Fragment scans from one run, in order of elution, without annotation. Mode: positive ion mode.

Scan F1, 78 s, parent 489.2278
59.0641 35
119.0854 10
135.0804 4
249.1058 13
249.1140 5
303.2331 6
416.2282 27
472.2632 17
472.2818 12
489.2274 100

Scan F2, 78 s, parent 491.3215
104.1059 4
184.0730 14
271.2057 3
279.1185 4
319.0520 5
335.1779 3
375.1111 10
431.1734 35
473.3679 5
491.3227 100

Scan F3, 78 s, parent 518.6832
88.1116 60
104.1083 12
184.0693 94
281.2464 20
459.2372 100

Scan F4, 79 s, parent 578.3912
104.1079 3
184.0731 14
395.1056 1
451.1642 3
502.3293 6
520.3394 100
561.2756 2
578.3896 11

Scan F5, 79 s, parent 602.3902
104.1076 3
184.0728 12
526.3280 6
542.3080 2
542.5999 1
544.3364 100
602.3898 14

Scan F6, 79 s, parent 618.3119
104.1075 4
319.1815 2
319.1962 6
439.1887 5
455.1815 3
499.2194 4
502.2592 6
558.2856 20
559.1604 7
618.3047 100

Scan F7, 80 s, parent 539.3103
104.1077 6
319.1923 7
391.3639 7
439.1752 5
502.2614 5
502.3358 9
520.3566 7
521.4337 14
522.4177 6
539.3118 100

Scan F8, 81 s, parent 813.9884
104.1084 3
483.2503 26
507.2455 15
520.3334 6
542.3220 100
543.3258 8
544.3447 3
558.2934 2
566.3225 49
813.9827 33

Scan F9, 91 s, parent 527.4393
59.0629 22
455.1967 3
467.1814 5
468.2780 14
491.3243 5
502.3345 9
510.3082 3
510.4022 10
518.3128 4
527.4422 100

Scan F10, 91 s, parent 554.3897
184.0725 49
478.3283 5
496.3382 100
537.4061 1
554.3939 12

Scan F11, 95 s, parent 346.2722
98.9869 20
174.9915 13
176.9842 7
251.0035 8
252.9978 18
258.0317 6
302.0314 5
311.2513 8
329.0072 44
346.2740 100

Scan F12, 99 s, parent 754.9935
104.1073 4
184.0733 7
459.2480 18
478.3257 6
496.3397 65
497.3324 2
497.3499 2
518.3193 100
519.3227 6
754.9874 23

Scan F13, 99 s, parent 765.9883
104.1072 2
313.2758 2
459.2487 27
460.2507 1
496.3390 1
518.3214 100
519.3256 5
765.9882 20

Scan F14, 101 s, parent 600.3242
104.1060 4
262.0766 2
288.0497 2
415.2546 10
437.2032 27
459.2474 42
518.3198 100
540.3026 9
583.4371 4
600.3248 71

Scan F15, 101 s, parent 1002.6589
459.2462 1
478.3259 1
496.3383 11
510.3550 1
518.3212 5
534.2918 1
754.9917 1
991.6708 32
992.6736 4
1002.6541 100

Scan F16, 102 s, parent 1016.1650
460.2497 2
496.3394 6
518.3251 7
519.3211 6
520.3296 4
991.6891 3
992.6726 7
1013.6469 7
1014.6552 8
1016.1644 100

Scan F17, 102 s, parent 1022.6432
496.3396 16
518.3193 27
519.3198 15
534.2917 33
535.3029 33
536.2926 14
1013.6389 16
1013.6719 8
1014.6454 13
1022.6441 100

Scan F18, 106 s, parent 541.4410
104.1077 20
184.0725 23
219.1748 34
281.2464 23
438.2080 15
496.3421 100
504.3415 25
505.4239 14
506.4290 24
523.4387 30

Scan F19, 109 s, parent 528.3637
104.1070 7
161.0176 2
339.2927 4
425.2649 4
469.2881 37
478.3253 4
487.2021 2
498.7802 2
504.3434 4
528.3625 100

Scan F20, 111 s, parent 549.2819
59.0631 13
119.0860 5
120.0887 2
133.0660 2
184.0730 5
398.2149 2
435.1803 4
437.2014 3
532.2702 19
549.2863 100

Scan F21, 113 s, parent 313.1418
65.0399 3
91.0559 78
149.0237 100
170.0745 5
205.0860 23
212.0889 6
220.1212 10
235.1449 12
239.0798 3
313.1371 35

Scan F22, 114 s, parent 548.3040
119.0868 27
133.0638 4
184.0736 21
263.1268 8
397.2007 10
411.1797 6
489.2351 12
530.3596 6
531.2748 84
548.3099 100

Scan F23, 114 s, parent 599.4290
163.1124 18
219.1739 36
297.2469 10
319.1937 100
470.2347 17
526.2886 36
526.3073 11
582.3504 11
597.5610 10
599.4273 52

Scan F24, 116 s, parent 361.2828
59.0635 100
105.0358 2
163.0774 5
164.0783 4
240.9883 14
301.0343 5
301.0748 5
301.2719 2
309.1400 2
361.2852 62

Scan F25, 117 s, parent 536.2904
165.0310 4
183.0434 12
229.0036 33
379.1037 7
435.1700 100
491.2117 5
491.2368 11
501.3970 7
519.4083 9
536.2921 32

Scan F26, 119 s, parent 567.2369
59.0647 25
403.2963 1
464.2160 1
465.1774 3
466.1888 14
480.3417 2
522.2419 2
522.3523 7
532.4506 4
567.2327 100

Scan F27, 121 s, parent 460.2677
91.0588 2
119.0867 45
129.0559 2
133.0655 2
135.0793 16
281.1304 7
281.1493 2
415.2083 71
417.2336 13
460.2733 100

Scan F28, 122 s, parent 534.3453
244.9987 4
321.0272 5
335.1736 4
377.0911 16
433.1527 100
474.2650 3
475.2696 19
478.2116 6
489.2150 5
534.3421 49

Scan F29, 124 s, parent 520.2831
171.1171 5
184.0730 20
313.1207 29
369.1819 5
447.1899 37
461.2271 7
461.2575 5
502.3276 9
503.2531 100
520.2874 16

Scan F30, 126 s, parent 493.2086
215.1452 7
223.0511 16
243.1726 5
271.2067 11
279.1141 13
321.0306 19
335.1786 26
377.0914 39
433.1539 100
476.3006 2

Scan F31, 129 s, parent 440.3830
133.0852 6
239.1490 14
240.1509 21
241.1557 22
279.2158 14
377.3380 11
380.3028 7
405.3353 12
423.3588 21
440.3833 100

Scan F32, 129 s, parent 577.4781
119.0854 29
120.0894 10
133.0650 5
263.1266 8
264.1313 7
397.2002 6
398.2027 10
531.2744 8
532.2775 100
577.4839 13

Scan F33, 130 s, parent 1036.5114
119.0852 3
307.1189 2
397.2014 5
411.1862 4
489.2086 2
489.2265 2
506.3634 10
531.2738 100
548.3032 43
1036.5103 43

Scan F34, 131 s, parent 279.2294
98.9767 100
149.0229 73
158.9960 46
159.0331 68
173.0509 6
201.0464 37
205.0841 6
219.0532 21
219.0913 13
279.2284 29

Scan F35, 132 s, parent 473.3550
59.0634 17
295.1950 28
313.2008 4
353.1573 6
353.2330 5
353.2507 2
355.2147 8
377.1955 2
413.2740 14
473.3580 100

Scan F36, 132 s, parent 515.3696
247.1667 16
265.1769 21
273.1810 13
291.1956 6
411.1789 4
452.4223 3
455.3106 3
456.3015 5
498.4190 4
515.3699 100

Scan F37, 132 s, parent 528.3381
104.1067 6
184.0634 4
457.1541 4
458.1562 12
468.1514 3
468.2751 1
469.2630 47
511.1924 18
511.2328 3
528.3433 100

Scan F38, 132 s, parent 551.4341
59.0634 2
119.0862 7
120.0891 4
238.1681 2
295.1946 100
313.2048 3
439.1296 3
533.2946 3
534.2851 39
551.4336 68

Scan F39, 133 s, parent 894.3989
498.1453 2
521.1418 5
594.1691 13
616.1730 2
637.1694 1
638.1556 91
656.1608 3
656.1833 2
894.3954 100

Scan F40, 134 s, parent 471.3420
255.2333 1
295.1997 2
310.1687 12
351.1986 2
411.1846 1
411.2104 2
413.2675 10
436.2284 1
453.1848 6
471.3435 100

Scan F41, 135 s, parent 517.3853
237.1460 13
239.1602 8
301.2125 3
303.2367 2
321.2462 2
405.1224 7
457.2587 2
458.2694 2
461.1826 18
517.3851 100

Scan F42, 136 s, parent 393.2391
59.0643 4
84.0800 5
149.0248 35
150.0238 19
150.0304 5
151.0301 9
168.0383 2
169.0425 10
319.1873 2
393.2412 100

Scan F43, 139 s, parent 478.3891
88.0789 6
88.1124 88
281.0515 8
321.2117 4
322.2071 7
382.2727 5
418.1937 33
443.3381 5
461.3545 5
478.3850 100

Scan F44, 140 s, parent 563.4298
162.9540 3
224.0481 3
283.1904 6
339.2459 3
433.1328 2
503.2501 5
504.2576 13
504.2759 3
546.2963 3
563.4261 100

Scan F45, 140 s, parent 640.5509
279.2351 7
361.2414 3
435.3472 3
559.4787 7
567.2371 2
577.4841 16
595.4839 4
605.5123 3
623.2937 9
640.5522 100

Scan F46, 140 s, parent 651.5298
59.0632 8
184.0728 100
185.0784 16
649.3447 7
651.5344 66

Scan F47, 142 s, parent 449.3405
59.0631 100
149.0928 9
199.1495 11
329.1983 34
413.3369 15
431.3194 16
431.3604 39
431.3707 24

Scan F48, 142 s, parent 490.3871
83.0862 19
100.1128 100
434.1664 64
455.3352 29

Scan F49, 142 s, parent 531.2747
119.0858 46
133.0647 11
235.1489 5
263.1233 3
397.2012 13
411.1845 7
472.2834 8
472.3073 8
486.2217 3
531.2742 100

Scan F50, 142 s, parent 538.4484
223.1706 9
251.2023 9
277.2194 10
467.3928 34
479.1965 10
485.3955 18
503.4117 68
521.4202 100
530.3829 30
538.4529 33

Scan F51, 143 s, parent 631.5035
59.0624 6
101.1051 7
133.0639 4
327.2292 100
341.3062 3
353.2079 6
487.2777 23
532.2820 6
546.3470 62
546.3665 22

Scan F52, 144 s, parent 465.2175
119.0870 9
131.0853 6
220.1240 59
223.1452 24
225.0634 6
235.1468 100
237.1575 25
281.1005 20
313.1368 21
331.1444 68

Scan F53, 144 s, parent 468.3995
89.0624 14
133.0827 9
283.1742 69
321.2780 13
391.3529 10
397.3561 12
405.3695 67
415.3573 68
433.3634 100
451.3658 50

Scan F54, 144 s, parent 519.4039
239.1662 8
303.2326 7
313.2773 3
314.2804 4
459.2440 4
460.2517 25
460.2764 3
465.3616 3
501.4141 3
519.4014 100

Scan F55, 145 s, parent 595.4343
279.2294 8
316.2045 8
375.3634 7
391.3499 11
435.3457 11
559.4759 27
560.4753 16
577.4796 54
578.4918 14
595.4300 100

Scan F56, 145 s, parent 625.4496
59.0634 2
104.1073 2
184.0679 4
343.1987 5
343.2126 2
524.3707 29
525.3605 4
563.3199 3
590.4929 4
625.4471 100

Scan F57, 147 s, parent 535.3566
86.0973 3
104.1090 11
184.0775 26
341.3059 7
487.2796 51
490.3083 8
490.3279 3
506.3605 21
524.3731 100
535.3509 70

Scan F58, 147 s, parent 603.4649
59.0670 4
101.1098 5
262.0496 9
321.2112 99
342.3170 1
543.2818 5
547.3754 2
603.4618 100

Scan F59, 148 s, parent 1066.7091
428.3625 2
430.3813 1
538.3842 1
546.3526 10
547.3608 2
548.3613 1
564.3074 1
805.0278 3
982.5786 1
1066.7063 100

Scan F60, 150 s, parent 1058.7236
506.3623 2
524.3710 7
525.3717 1
526.3802 1
538.3896 1
546.3530 5
797.0444 1
1047.7340 18
1048.7341 2
1058.7186 100

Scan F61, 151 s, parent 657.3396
527.1846 3
528.1929 6
581.2444 4
582.2490 4
583.2476 10
584.2503 33
637.3064 10
638.3090 9
640.3153 100
657.3343 26

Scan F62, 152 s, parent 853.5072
184.0688 5
487.2806 12
487.3053 3
506.3426 6
524.3710 100
525.3835 4
535.3542 9
546.3527 91
637.2906 4
853.5135 15

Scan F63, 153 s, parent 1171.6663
487.2831 5
524.3716 100
525.3804 4
535.3642 6
546.3536 73
547.3555 6
659.2853 4
853.4929 4
1161.6559 3
1171.6655 29

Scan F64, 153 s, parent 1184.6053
119.0858 3
397.2010 6
411.1798 3
487.2794 2
531.2743 100
546.3533 26
547.3568 35
548.2944 7
548.3596 19
637.3048 4

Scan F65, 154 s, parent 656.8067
525.1804 9
527.1912 7
581.2426 40
582.2479 9
583.2487 35
637.3057 100
639.3113 89
640.3162 15
654.3331 11
656.8115 24

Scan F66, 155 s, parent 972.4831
525.1768 3
581.2424 17
637.3047 100
638.3096 7
654.3323 29
655.3354 2
972.4808 21

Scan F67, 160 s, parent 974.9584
547.3646 4
581.2422 11
637.3047 100
638.3014 3
639.3082 6
640.2995 7
654.3166 9
654.3442 16
659.2897 81
974.9547 75

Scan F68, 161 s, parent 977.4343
104.1044 2
341.1624 8
341.2484 2
547.3718 4
659.2575 13
659.2931 90
660.3058 8
696.3532 7
919.4531 7
977.4472 100

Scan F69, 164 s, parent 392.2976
57.0738 2
71.0868 3
122.0334 2
149.0228 100
150.0271 54
167.0335 13
168.0363 7
262.1616 3
279.1559 3
280.1651 8

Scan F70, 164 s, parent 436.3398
113.1301 7
149.0224 64
167.0334 8
279.1591 13
363.1669 15
391.2668 14
391.2899 42
419.2506 64
419.3051 15
436.3405 100

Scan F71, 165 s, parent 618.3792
88.0779 1
88.1134 39
119.0855 1
263.1205 1
307.1132 1
337.2340 2
339.2511 1
531.2693 7
559.1703 1
618.3756 100

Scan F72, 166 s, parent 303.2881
57.0708 16
107.0741 66
181.0146 58
182.9538 29
226.1232 96
243.0228 100
250.1840 34

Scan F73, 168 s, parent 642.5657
245.2282 4
263.2354 9
281.2454 27
299.2570 7
317.2689 18
361.2361 4
522.3758 6
579.4968 6
625.4871 6
642.5632 100

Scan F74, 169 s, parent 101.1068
55.0556 4
56.0569 2
56.0688 1
59.0643 62
60.0446 5
84.0929 10
101.1096 100

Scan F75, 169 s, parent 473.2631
59.0638 15
145.1026 2
353.2372 5
413.2582 5
473.2625 100

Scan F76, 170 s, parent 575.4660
223.0514 4
271.2090 5
279.1134 7
321.0288 7
335.1784 10
377.0937 18
433.1540 78
539.4391 8
557.4536 23
575.4660 100

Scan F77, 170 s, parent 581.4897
59.0551 1
59.0625 5
379.2585 1
379.2928 2
477.2433 6
525.1663 3
525.1760 3
545.4603 15
545.4998 6
581.4818 100

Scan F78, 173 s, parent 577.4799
119.0861 21
120.0875 7
133.0648 4
263.1305 8
397.2038 6
398.2058 12
531.2748 9
532.2775 100
559.4673 15
577.4838 24

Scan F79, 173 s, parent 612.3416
74.0974 14
279.2330 16
297.2485 10
418.3706 11
419.3823 19
428.9865 8
457.0079 14
577.4770 22
595.4937 30
612.3490 100

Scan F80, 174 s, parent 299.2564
96.9485 20
121.0999 6
130.9385 45
135.1128 7
153.0146 17
179.1434 19
187.0000 100
243.0596 60
281.2444 9
299.2549 10

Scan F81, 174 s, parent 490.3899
83.0871 5
88.1134 5
100.1116 65
285.2442 7
309.0937 2
383.1078 2
447.2756 24
490.3914 100

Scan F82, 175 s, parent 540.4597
159.0792 81
184.0718 33
251.1993 66
469.3938 42
484.1800 39
487.4100 98
505.4128 100
505.4495 53
522.3830 35
523.4397 90

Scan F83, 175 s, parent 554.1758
207.0323 10
223.0631 28
266.9987 23
281.0518 20
297.0822 8
341.0201 5
355.0696 70
371.1022 100
537.1457 9
554.1779 29

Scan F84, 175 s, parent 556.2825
159.0802 21
283.0488 11
355.0719 11
356.0670 13
357.0673 34
371.1013 21
372.0991 17
373.0988 53
483.1875 12
539.2551 100

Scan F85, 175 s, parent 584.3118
107.0486 2
159.0806 17
175.0140 15
231.0880 2
373.1014 9
483.1949 30
521.4730 5
539.2572 100
567.4706 5
584.3113 96

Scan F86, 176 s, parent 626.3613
88.0763 2
88.1149 23
102.1254 1
167.0669 1
167.0780 3
433.3675 23
609.3922 12
609.4099 11
609.4324 1
626.3600 100

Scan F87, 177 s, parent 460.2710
119.0855 66
135.0724 2
135.0813 10
415.2082 71
460.2652 100

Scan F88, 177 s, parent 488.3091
74.0984 4
445.2452 9
445.2836 24
488.3068 100

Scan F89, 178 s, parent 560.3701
104.1033 3
104.1115 2
355.3296 5
464.9699 1
476.9984 1
501.2666 2
501.2953 31
542.4619 2
560.3687 100

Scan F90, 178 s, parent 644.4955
133.0841 5
177.1199 2
221.1483 2
281.2485 2
415.2567 7
435.1788 11
459.2689 12
459.2898 10
545.2712 8
644.4894 100

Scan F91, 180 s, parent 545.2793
131.0340 1
144.9436 2
165.0310 5
183.0411 14
215.0835 2
229.0015 34
361.1085 3
379.1039 10
435.1694 100
545.2768 36

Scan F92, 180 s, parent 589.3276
59.0624 24
263.2537 1
273.1872 1
571.4528 1
589.3270 100

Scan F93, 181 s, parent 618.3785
88.1130 24
161.1341 2
337.2355 8
338.2311 5
435.1750 2
531.2853 4
560.3838 3
573.3136 7
573.3367 3
618.3749 100

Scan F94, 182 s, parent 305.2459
96.9604 11
111.1176 1
138.9681 3
203.0995 5
305.2446 100

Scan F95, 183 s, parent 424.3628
89.0608 22
133.0832 14
133.0925 8
237.1563 9
239.1500 90
323.2262 100
383.2294 20
407.3342 36
407.3641 7
424.3602 74

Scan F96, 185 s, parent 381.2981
196.1374 2
323.2213 31
381.2992 100

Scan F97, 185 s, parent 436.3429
149.0209 79
167.0276 7
279.1611 16
367.2841 11
383.3450 11
391.2808 87
401.3414 36
419.3437 36
419.3748 12
436.3399 100

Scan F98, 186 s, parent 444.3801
100.1122 2
309.2149 4
310.2151 15
323.2255 33
324.2282 100
342.2439 5
343.2005 2
383.2484 6
384.2499 33
427.2761 5

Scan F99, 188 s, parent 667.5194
309.2090 23
323.2248 52
324.2296 1
341.2371 2
367.2761 1
382.2664 1
383.2453 6
607.4965 47
625.5016 1
667.5172 100

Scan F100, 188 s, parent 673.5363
328.2075 1
329.2419 100
367.2813 17
389.2611 5
613.5040 6
673.5320 50

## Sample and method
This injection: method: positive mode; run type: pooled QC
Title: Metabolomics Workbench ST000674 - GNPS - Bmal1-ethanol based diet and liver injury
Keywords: Metabolomics Workbench, ST000674, MS analysis
